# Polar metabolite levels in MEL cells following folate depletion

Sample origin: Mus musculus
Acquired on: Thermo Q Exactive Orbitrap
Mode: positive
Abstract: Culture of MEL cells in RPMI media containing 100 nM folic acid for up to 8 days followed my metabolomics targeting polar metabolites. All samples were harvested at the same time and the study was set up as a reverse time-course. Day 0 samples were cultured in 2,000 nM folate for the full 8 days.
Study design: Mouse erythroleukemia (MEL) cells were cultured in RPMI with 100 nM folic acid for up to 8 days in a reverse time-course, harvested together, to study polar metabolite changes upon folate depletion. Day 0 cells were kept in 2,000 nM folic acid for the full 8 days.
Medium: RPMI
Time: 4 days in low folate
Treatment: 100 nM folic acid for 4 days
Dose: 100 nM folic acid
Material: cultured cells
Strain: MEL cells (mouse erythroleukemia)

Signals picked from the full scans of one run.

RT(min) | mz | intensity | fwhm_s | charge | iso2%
9.92 | 265.079 | 2.2e5 | 7 | - | -
9.92 | 536.162 | 2.1e5 | 7 | - | -
9.92 | 470.143 | 1.9e5 | 16 | - | -
9.92 | 337.143 | 1.9e5 | 14 | - | -
9.96 | 211.056 | 7.5e5 | 16 | - | -
9.96 | 263.054 | 5.0e5 | 15 | - | -
9.96 | 111.092 | 4.0e5 | 46 | - | -
9.96 | 383.038 | 1.9e5 | 7 | - | -
9.96 | 490.225 | 1.8e5 | 7 | - | -
9.96 | 482.197 | 1.8e5 | 7 | - | -
9.96 | 302.084 | 1.6e5 | 11 | - | -
9.96 | 463.167 | 1.5e5 | 7 | - | -
9.98 | 405.197 | 6.2e4 | 14 | - | -
10.00 | 560.078 | 4.6e5 | 14 | - | -
10.00 | 399.250 | 3.1e5 | 163 | - | -
10.00 | 291.640 | 1.8e5 | 22 | - | -
10.00 | 297.043 | 1.8e5 | 10 | - | -
10.00 | 349.117 | 1.8e5 | 7 | - | -
10.00 | 279.686 | 1.7e5 | 15 | 2 | -
10.00 | 546.202 | 1.5e5 | 7 | - | -
10.00 | 375.040 | 1.4e5 | 13 | - | -
10.00 | 318.165 | 1.3e5 | 7 | - | -
10.00 | 382.075 | 1.2e5 | 7 | - | -
10.00 | 300.201 | 1.2e5 | 7 | - | -
10.00 | 445.072 | 1.1e5 | 20 | - | -
10.02 | 351.041 | 5.4e5 | 10 | 1 | -
10.04 | 74.024 | 6.9e5 | 14 | - | -
10.04 | 298.039 | 5.4e5 | 19 | - | -
10.04 | 281.062 | 4.4e5 | 23 | 1 | -
10.04 | 340.027 | 4.3e5 | 30 | 1 | -
10.04 | 303.067 | 2.8e5 | 10 | 1 | -
10.04 | 263.002 | 1.7e5 | 13 | - | -
10.04 | 374.096 | 1.6e5 | 9 | - | -
10.04 | 441.138 | 1.5e5 | 10 | - | -
10.04 | 332.068 | 1.5e5 | 11 | - | -
10.04 | 284.032 | 1.4e5 | 7 | - | -
10.04 | 532.385 | 1.4e5 | 7 | - | -
10.04 | 420.332 | 1.3e5 | 107 | - | -
10.04 | 291.068 | 1.2e5 | 9 | - | -
10.04 | 319.044 | 1.1e5 | 11 | - | -
10.04 | 418.204 | 1.0e5 | 7 | - | -
10.04 | 402.142 | 9.9e4 | 7 | - | -
10.04 | 328.125 | 9.2e4 | 11 | - | -
10.04 | 432.237 | 8.7e4 | 7 | - | -
10.04 | 464.119 | 8.4e4 | 7 | - | -
10.04 | 339.079 | 8.2e4 | 5 | - | -
10.04 | 352.054 | 8.1e4 | 7 | - | -
10.04 | 346.109 | 8.0e4 | 11 | - | -
10.07 | 266.087 | 2.2e5 | 13 | - | -
10.07 | 332.046 | 1.4e5 | 11 | - | -
10.07 | 365.105 | 1.3e5 | 13 | - | -
10.07 | 348.023 | 1.1e5 | 9 | - | -
10.07 | 262.139 | 9.0e4 | 7 | - | -
10.07 | 285.200 | 8.0e4 | 7 | - | -
10.07 | 526.431 | 7.5e4 | 7 | - | -
10.07 | 436.074 | 6.6e4 | 7 | - | -
10.07 | 381.079 | 6.3e4 | 11 | - | -
10.07 | 365.996 | 5.7e4 | 7 | - | -
10.07 | 394.078 | 5.3e4 | 7 | - | -
10.09 | 289.051 | 8.5e4 | 7 | - | -
10.11 | 450.005 | 6.8e5 | 15 | 1 | -
10.11 | 136.062 | 5.1e5 | 39 | - | -
10.11 | 491.032 | 5.0e5 | 13 | - | -
10.11 | 360.150 | 4.5e5 | 13 | 1 | -
10.11 | 219.097 | 3.5e5 | 9 | - | -
10.11 | 114.091 | 3.1e5 | 53 | - | -
10.11 | 279.159 | 2.8e5 | 228 | - | -
10.11 | 192.050 | 2.7e5 | 53 | - | -
10.11 | 157.134 | 2.6e5 | 62 | - | -
10.11 | 184.056 | 2.5e5 | 9 | - | -
10.11 | 309.129 | 2.5e5 | 14 | - | -
10.11 | 89.107 | 2.5e5 | 18 | - | -
10.11 | 302.063 | 2.5e5 | 16 | - | -
10.11 | 626.037 | 1.8e5 | 11 | - | -
10.11 | 282.118 | 1.6e5 | 21 | - | -
10.11 | 214.986 | 1.5e5 | 14 | - | -
10.11 | 256.094 | 1.5e5 | 22 | - | -
10.11 | 519.179 | 1.5e5 | 14 | - | -
10.11 | 285.119 | 1.5e5 | 16 | - | -
10.11 | 544.118 | 1.4e5 | 8 | - | -
10.11 | 353.120 | 1.3e5 | 49 | - | -
10.11 | 286.113 | 1.3e5 | 9 | - | -
10.11 | 490.177 | 1.2e5 | 16 | - | -
10.11 | 326.070 | 1.2e5 | 7 | - | -
10.11 | 277.199 | 1.2e5 | 242 | - | -
10.11 | 345.140 | 1.0e5 | 14 | - | -
10.11 | 306.075 | 9.9e4 | 7 | - | -
10.11 | 291.129 | 9.2e4 | 11 | - | -
10.11 | 364.063 | 8.5e4 | 7 | - | -
10.11 | 448.363 | 8.4e4 | 7 | - | -
10.11 | 266.115 | 8.4e4 | 14 | - | -
10.11 | 391.018 | 8.0e4 | 11 | - | -
10.11 | 344.206 | 7.7e4 | 7 | - | -
10.11 | 308.185 | 7.2e4 | 7 | - | -
10.11 | 409.183 | 7.2e4 | 21 | - | -
10.11 | 476.161 | 7.0e4 | 9 | - | -
10.11 | 524.048 | 6.8e4 | 5 | - | -
10.11 | 343.295 | 6.4e4 | 7 | - | -
10.11 | 347.050 | 6.3e4 | 7 | - | -
10.11 | 322.017 | 6.3e4 | 7 | - | -
10.11 | 311.185 | 6.2e4 | 7 | - | -
10.15 | 149.023 | 3.9e5 | 538 | - | -
10.15 | 450.019 | 3.8e5 | 13 | 1 | -
10.15 | 234.108 | 3.0e5 | 18 | - | -
10.15 | 184.142 | 2.6e5 | 9 | - | -
10.15 | 468.016 | 2.6e5 | 14 | 1 | 9
10.15 | 284.053 | 2.3e5 | 13 | - | -
10.15 | 238.092 | 2.1e5 | 11 | - | -
10.15 | 256.013 | 1.7e5 | 17 | - | -
10.15 | 271.103 | 1.6e5 | 16 | - | -
10.15 | 178.043 | 1.5e5 | 16 | - | -
10.15 | 168.138 | 1.2e5 | 517 | - | -
10.15 | 377.026 | 1.2e5 | 9 | - | -
10.15 | 393.290 | 1.0e5 | 49 | - | -
10.15 | 746.605 | 8.6e4 | 9 | - | -
10.15 | 253.008 | 8.3e4 | 9 | - | -
10.15 | 511.097 | 7.8e4 | 9 | - | -
10.15 | 376.017 | 7.1e4 | 7 | - | -
10.15 | 286.103 | 7.0e4 | 25 | - | -
10.15 | 493.030 | 6.1e4 | 14 | - | -
10.15 | 444.308 | 5.8e4 | 9 | - | -
10.15 | 263.088 | 5.6e4 | 7 | - | -
10.15 | 380.337 | 5.5e4 | 7 | - | -
10.15 | 416.177 | 5.4e4 | 7 | - | -
10.19 | 249.063 | 3.8e5 | 14 | - | -
10.19 | 741.126 | 1.5e5 | 11 | - | -
10.19 | 170.096 | 1.5e5 | 531 | - | -
10.19 | 492.034 | 1.2e5 | 14 | - | -
10.19 | 251.166 | 9.4e4 | 5 | - | -
10.19 | 356.243 | 8.7e4 | 7 | - | -
10.19 | 417.048 | 7.0e4 | 11 | - | -
10.19 | 276.166 | 6.6e4 | 9 | - | -
10.19 | 322.043 | 6.5e4 | 11 | - | -
10.19 | 486.122 | 5.6e4 | 7 | - | -
10.19 | 378.071 | 5.6e4 | 9 | - | -
10.21 | 361.051 | 6.3e5 | 13 | 1 | -
10.21 | 402.066 | 6.1e4 | 9 | - | -
10.23 | 138.055 | 7.1e5 | 9 | - | -
10.23 | 522.136 | 6.5e5 | 13 | 1 | -
10.23 | 310.113 | 4.9e5 | 15 | 1 | -
10.23 | 240.107 | 3.0e5 | 18 | - | -
10.23 | 250.092 | 2.4e5 | 16 | - | -
10.23 | 946.151 | 2.4e5 | 9 | - | -
10.23 | 195.123 | 2.0e5 | 381 | - | -
10.23 | 112.050 | 1.9e5 | 21 | - | -
10.23 | 337.041 | 1.8e5 | 9 | - | -
10.23 | 158.154 | 1.8e5 | 532 | - | -
10.23 | 300.084 | 1.5e5 | 13 | - | -
10.23 | 127.061 | 1.4e5 | 14 | - | -
10.23 | 791.153 | 1.4e5 | 11 | - | -
10.23 | 184.156 | 1.3e5 | 14 | - | -
10.23 | 221.003 | 1.3e5 | 23 | - | -
10.23 | 172.072 | 1.3e5 | 9 | - | -
10.23 | 431.073 | 1.2e5 | 7 | - | -
10.23 | 452.003 | 9.9e4 | 14 | - | -
10.23 | 252.144 | 8.6e4 | 31 | - | -
10.23 | 249.108 | 8.5e4 | 11 | - | -
10.23 | 460.269 | 7.9e4 | 137 | - | -
10.23 | 313.175 | 7.7e4 | 11 | - | -
10.23 | 228.232 | 7.6e4 | 46 | - | -
10.23 | 279.119 | 6.4e4 | 7 | - | -
10.23 | 359.147 | 5.8e4 | 7 | - | -
10.23 | 353.014 | 5.5e4 | 5 | - | -
10.25 | 428.179 | 2.7e5 | 11 | 1 | -
10.25 | 325.043 | 2.5e5 | 13 | - | -
10.25 | 462.112 | 1.2e5 | 10 | - | -
10.25 | 498.124 | 6.0e4 | 9 | - | -
10.26 | 755.141 | 5.8e5 | 14 | 1 | -
10.26 | 148.067 | 3.5e5 | 16 | - | -
10.26 | 168.065 | 3.1e5 | 16 | - | -
10.26 | 274.092 | 3.0e5 | 13 | - | -
10.26 | 102.128 | 2.9e5 | 176 | - | -
10.26 | 174.040 | 2.6e5 | 55 | - | -
10.26 | 760.583 | 2.1e5 | 25 | 1 | -
10.26 | 572.067 | 1.9e5 | 14 | - | -
10.26 | 181.083 | 1.9e5 | 14 | - | -
10.26 | 652.053 | 1.8e5 | 18 | - | -
10.26 | 164.055 | 1.4e5 | 11 | - | -
10.26 | 255.046 | 1.2e5 | 6 | - | -
10.26 | 273.119 | 1.2e5 | 10 | - | -
10.26 | 204.098 | 1.2e5 | 34 | - | -
10.26 | 241.154 | 9.0e4 | 208 | - | -
10.26 | 479.130 | 8.0e4 | 9 | - | -
10.26 | 292.141 | 7.6e4 | 7 | - | -
10.26 | 311.185 | 7.1e4 | 9 | - | -
10.26 | 380.336 | 6.9e4 | 7 | - | -
10.26 | 332.085 | 6.8e4 | 7 | 1 | -
10.26 | 374.041 | 6.5e4 | 7 | - | -
10.26 | 148.120 | 6.4e4 | 11 | - | -
10.28 | 422.036 | 8.1e5 | 13 | 1 | -
10.28 | 415.042 | 6.3e4 | 67 | - | -
10.30 | 166.071 | 7.5e5 | 18 | - | -
10.30 | 405.009 | 7.0e5 | 13 | 1 | 2
10.30 | 205.082 | 5.8e5 | 16 | - | -
10.30 | 144.066 | 4.4e5 | 16 | - | -
10.30 | 292.102 | 2.7e5 | 11 | 1 | -
10.30 | 184.084 | 2.0e5 | 11 | - | -
10.30 | 653.146 | 1.6e5 | 11 | - | -
10.30 | 126.055 | 1.3e5 | 18 | - | -
10.30 | 708.512 | 1.3e5 | 88 | - | -
10.30 | 70.065 | 1.0e5 | 11 | - | -
10.30 | 327.008 | 9.8e4 | 264 | - | -
10.30 | 400.255 | 7.0e4 | 7 | - | -
10.30 | 314.084 | 5.7e4 | 7 | - | -
10.34 | 98.984 | 2.9e5 | 16 | - | -
10.34 | 814.326 | 2.1e5 | 9 | - | -
10.34 | 646.041 | 1.9e5 | 16 | - | -
10.34 | 814.146 | 1.8e5 | 11 | - | -
10.34 | 214.180 | 1.6e5 | 242 | - | -
10.34 | 332.156 | 1.2e5 | 13 | - | -
10.34 | 637.135 | 1.2e5 | 14 | - | -
10.34 | 212.164 | 7.4e4 | 44 | - | -
10.34 | 128.071 | 5.8e4 | 32 | - | -
10.38 | 171.005 | 5.1e5 | 11 | - | -
10.38 | 868.137 | 2.7e5 | 14 | - | -
10.38 | 173.021 | 1.3e5 | 11 | - | -
10.38 | 428.275 | 1.2e5 | 61 | - | -
10.38 | 352.320 | 6.5e4 | 11 | - | -
10.38 | 456.201 | 6.3e4 | 16 | - | -
10.38 | 336.326 | 5.4e4 | 21 | - | -
10.42 | 191.066 | 5.6e5 | 16 | - | -
10.42 | 242.042 | 1.3e5 | 11 | - | -
10.42 | 188.032 | 8.6e4 | 9 | - | -
10.42 | 357.194 | 6.7e4 | 9 | - | -
10.44 | 262.103 | 4.9e5 | 26 | 1 | -
10.44 | 282.035 | 2.8e5 | 11 | - | -
10.46 | 276.119 | 6.0e5 | 14 | 1 | -
10.46 | 365.113 | 4.0e5 | 14 | 1 | 2
10.46 | 130.159 | 3.5e5 | 230 | - | -
10.46 | 124.041 | 8.0e4 | 16 | - | -
10.46 | 831.666 | 6.0e4 | 9 | - | -
10.49 | 492.008 | 2.3e5 | 13 | 1 | -
10.49 | 192.080 | 1.7e5 | 16 | - | -
10.49 | 493.108 | 1.0e5 | 9 | - | -
10.49 | 442.185 | 7.7e4 | 11 | - | -
10.49 | 290.269 | 7.5e4 | 46 | - | -
10.49 | 555.003 | 6.8e4 | 9 | - | -
10.49 | 245.222 | 6.0e4 | 14 | - | -
10.49 | 232.094 | 6.0e4 | 11 | - | -
10.49 | 364.136 | 5.9e4 | 46 | - | -
10.49 | 238.180 | 5.9e4 | 35 | - | -
10.51 | 387.094 | 1.7e5 | 9 | 1 | -
10.51 | 513.977 | 1.6e5 | 13 | - | -
10.51 | 297.084 | 1.6e5 | 11 | - | -
10.53 | 241.031 | 7.9e5 | 14 | - | -
10.53 | 137.046 | 3.4e5 | 16 | - | -
10.53 | 235.092 | 2.5e5 | 23 | - | -
10.53 | 258.662 | 2.1e5 | 28 | 2 | -
10.53 | 346.047 | 1.9e5 | 14 | - | -
10.53 | 371.036 | 1.9e5 | 12 | - | -
10.53 | 204.134 | 1.8e5 | 16 | - | -
10.53 | 307.161 | 1.7e5 | 15 | - | -
10.53 | 210.061 | 1.6e5 | 35 | - | -
10.53 | 347.167 | 1.3e5 | 10 | - | -
10.53 | 150.112 | 9.6e4 | 236 | - | -
10.53 | 245.233 | 9.6e4 | 14 | - | -
10.53 | 271.027 | 9.4e4 | 10 | - | -
10.53 | 475.214 | 9.0e4 | 10 | - | -
10.53 | 298.079 | 9.0e4 | 18 | - | -
10.53 | 950.331 | 8.9e4 | 14 | - | -
10.53 | 262.151 | 8.7e4 | 11 | - | -
10.53 | 263.013 | 8.2e4 | 12 | - | -
10.53 | 330.263 | 7.0e4 | 45 | - | -
10.53 | 358.201 | 6.4e4 | 12 | - | -
10.53 | 156.150 | 6.3e4 | 46 | - | -
10.53 | 232.043 | 6.1e4 | 9 | - | -
10.53 | 238.111 | 5.9e4 | 18 | - | -
10.53 | 185.092 | 5.9e4 | 11 | - | -
10.57 | 165.088 | 5.8e5 | 46 | - | -
10.57 | 90.055 | 5.6e5 | 9 | - | -
10.57 | 190.107 | 4.0e5 | 188 | - | -
10.57 | 252.108 | 2.1e5 | 6 | - | -
10.57 | 86.060 | 8.9e4 | 18 | - | -
10.57 | 275.171 | 8.9e4 | 10 | - | -
10.57 | 332.076 | 8.6e4 | 10 | - | -
10.57 | 180.087 | 8.0e4 | 32 | - | -
10.57 | 245.038 | 7.7e4 | 18 | - | -
10.57 | 234.145 | 6.9e4 | 9 | - | -
10.57 | 309.129 | 6.0e4 | 9 | - | -
10.57 | 184.133 | 5.9e4 | 30 | - | -
10.59 | 304.161 | 7.5e4 | 10 | - | -
10.61 | 232.140 | 3.8e5 | 14 | - | -
10.61 | 208.044 | 3.0e5 | 12 | - | -
10.61 | 194.118 | 2.9e5 | 520 | - | -
10.61 | 187.071 | 2.8e5 | 14 | - | -
10.61 | 273.253 | 2.8e5 | 332 | - | -
10.61 | 261.155 | 1.8e5 | 10 | - | -
10.61 | 142.026 | 1.6e5 | 14 | - | -
10.61 | 431.384 | 1.6e5 | 169 | - | -
10.61 | 224.018 | 1.5e5 | 9 | - | -
10.61 | 235.056 | 1.3e5 | 21 | - | -
10.61 | 289.162 | 1.3e5 | 12 | - | -
10.61 | 255.009 | 1.3e5 | 13 | - | -
10.61 | 124.087 | 1.2e5 | 502 | - | -
10.61 | 409.112 | 1.2e5 | 15 | 1 | -
10.61 | 234.077 | 1.1e5 | 23 | - | -
10.61 | 706.511 | 1.1e5 | 21 | - | -
10.61 | 253.008 | 9.4e4 | 15 | - | -
10.61 | 143.040 | 8.4e4 | 18 | - | -
10.61 | 251.041 | 8.2e4 | 12 | - | -
10.61 | 217.191 | 8.1e4 | 35 | - | -
10.61 | 331.076 | 7.3e4 | 16 | - | -
10.61 | 198.112 | 7.2e4 | 41 | - | -
10.61 | 188.176 | 7.1e4 | 28 | - | -
10.61 | 166.046 | 7.1e4 | 28 | - | -
10.61 | 236.998 | 7.0e4 | 9 | - | -
10.61 | 293.084 | 6.7e4 | 10 | - | -
10.61 | 156.987 | 5.8e4 | 12 | - | -
10.61 | 103.956 | 5.8e4 | 44 | - | -
10.61 | 410.170 | 5.3e4 | 14 | - | -
10.63 | 261.144 | 7.8e4 | 10 | - | -
10.63 | 461.199 | 5.5e4 | 9 | - | -
10.65 | 186.062 | 4.0e5 | 16 | - | -
10.65 | 141.041 | 1.2e5 | 16 | - | -
10.65 | 316.284 | 7.1e4 | 39 | - | -
10.65 | 140.126 | 6.6e4 | 37 | - | -
10.65 | 174.998 | 6.4e4 | 9 | - | -
10.65 | 276.155 | 5.4e4 | 9 | - | -
10.69 | 237.108 | 5.0e5 | 53 | - | -
10.69 | 338.076 | 3.7e5 | 13 | 1 | -
10.69 | 248.053 | 8.6e4 | 23 | - | -
10.69 | 319.161 | 5.6e4 | 12 | - | -
10.69 | 238.092 | 5.4e4 | 12 | - | -
10.72 | 221.077 | 6.1e5 | 16 | 1 | -
10.72 | 618.073 | 3.0e5 | 39 | - | -
10.72 | 618.199 | 2.1e5 | 39 | - | -
10.72 | 706.225 | 2.0e5 | 25 | - | -
10.72 | 314.074 | 1.9e5 | 14 | - | -
10.72 | 268.103 | 1.4e5 | 20 | - | -
10.72 | 213.016 | 9.6e4 | 18 | - | -
10.72 | 222.097 | 7.6e4 | 37 | - | -
10.72 | 329.156 | 5.4e4 | 16 | - | -
10.76 | 617.948 | 2.6e5 | 39 | - | -
10.76 | 617.822 | 2.5e5 | 41 | 2 | -
10.76 | 145.050 | 2.3e5 | 14 | - | -
10.76 | 196.082 | 1.3e5 | 14 | - | -
10.76 | 212.032 | 9.1e4 | 9 | - | -
10.76 | 270.064 | 8.6e4 | 12 | - | -
10.78 | 504.966 | 2.0e5 | 14 | 1 | 20
10.80 | 203.007 | 4.3e5 | 16 | 1 | 15
10.80 | 278.063 | 3.0e5 | 23 | - | -
10.80 | 248.087 | 3.0e5 | 14 | - | -
10.80 | 706.083 | 2.2e5 | 30 | - | -
10.80 | 705.939 | 1.8e5 | 23 | - | -
10.80 | 218.984 | 1.8e5 | 30 | - | -
10.80 | 706.369 | 1.5e5 | 28 | - | -
10.80 | 482.996 | 1.1e5 | 13 | - | -
10.80 | 255.118 | 7.7e4 | 17 | - | -
10.80 | 521.992 | 7.3e4 | 13 | 1 | -
10.80 | 136.931 | 6.8e4 | 28 | - | -
10.80 | 300.983 | 6.3e4 | 14 | - | -
10.80 | 259.957 | 6.2e4 | 10 | - | -
10.82 | 283.019 | 4.8e5 | 17 | - | -
10.82 | 306.095 | 2.3e5 | 15 | 1 | -
10.82 | 500.023 | 1.9e5 | 14 | 1 | -
10.82 | 275.934 | 5.6e4 | 12 | - | -
10.84 | 109.028 | 2.6e5 | 14 | - | -
10.84 | 142.948 | 2.3e5 | 18 | - | -
10.84 | 176.962 | 2.3e5 | 16 | - | -
10.84 | 380.131 | 2.2e5 | 10 | 1 | -
10.84 | 253.103 | 1.8e5 | 21 | - | -
10.84 | 207.005 | 1.6e5 | 14 | - | -
10.84 | 854.121 | 1.3e5 | 12 | - | -
10.84 | 263.053 | 9.7e4 | 10 | - | -
10.84 | 631.149 | 8.8e4 | 12 | - | -
10.84 | 414.884 | 7.4e4 | 10 | - | -
10.84 | 161.980 | 7.4e4 | 14 | - | -
10.84 | 245.056 | 7.0e4 | 9 | - | -
10.84 | 179.991 | 6.9e4 | 23 | - | -
10.84 | 170.118 | 6.2e4 | 32 | - | -
10.84 | 357.934 | 5.8e4 | 10 | - | -
10.84 | 185.165 | 5.8e4 | 18 | - | -
10.86 | 357.055 | 4.1e5 | 12 | 1 | -
10.86 | 388.030 | 1.4e5 | 12 | - | -
10.88 | 746.098 | 2.4e5 | 14 | 1 | -
10.88 | 171.005 | 1.1e5 | 14 | - | -
10.88 | 286.117 | 7.7e4 | 37 | - | -
10.88 | 746.604 | 5.5e4 | 9 | 2 | -
10.92 | 203.053 | 1.6e5 | 12 | - | -
10.92 | 225.016 | 1.5e5 | 18 | - | -
10.92 | 313.029 | 1.4e5 | 14 | - | -
10.92 | 329.005 | 9.5e4 | 207 | - | -
10.92 | 210.076 | 9.5e4 | 23 | - | -
10.92 | 152.071 | 8.5e4 | 14 | - | -
10.92 | 198.076 | 7.6e4 | 14 | - | -
10.95 | 260.197 | 5.3e5 | 16 | 1 | -
10.95 | 198.097 | 1.9e5 | 16 | - | -
10.95 | 447.067 | 1.4e5 | 14 | 1 | -
10.95 | 432.129 | 1.4e5 | 12 | 1 | -
10.95 | 444.101 | 6.4e4 | 30 | - | -
10.95 | 342.103 | 6.2e4 | 19 | - | -
10.97 | 262.139 | 1.2e5 | 13 | - | -
10.99 | 219.005 | 2.7e5 | 14 | - | -
10.99 | 725.926 | 1.8e5 | 14 | - | -
11.03 | 230.042 | 4.7e5 | 14 | - | -
11.03 | 237.016 | 2.5e5 | 16 | - | -
11.03 | 260.044 | 2.1e5 | 9 | - | -
11.03 | 244.066 | 1.7e5 | 11 | - | -
11.03 | 663.994 | 1.7e5 | 9 | - | -
11.03 | 290.063 | 8.2e4 | 13 | - | -
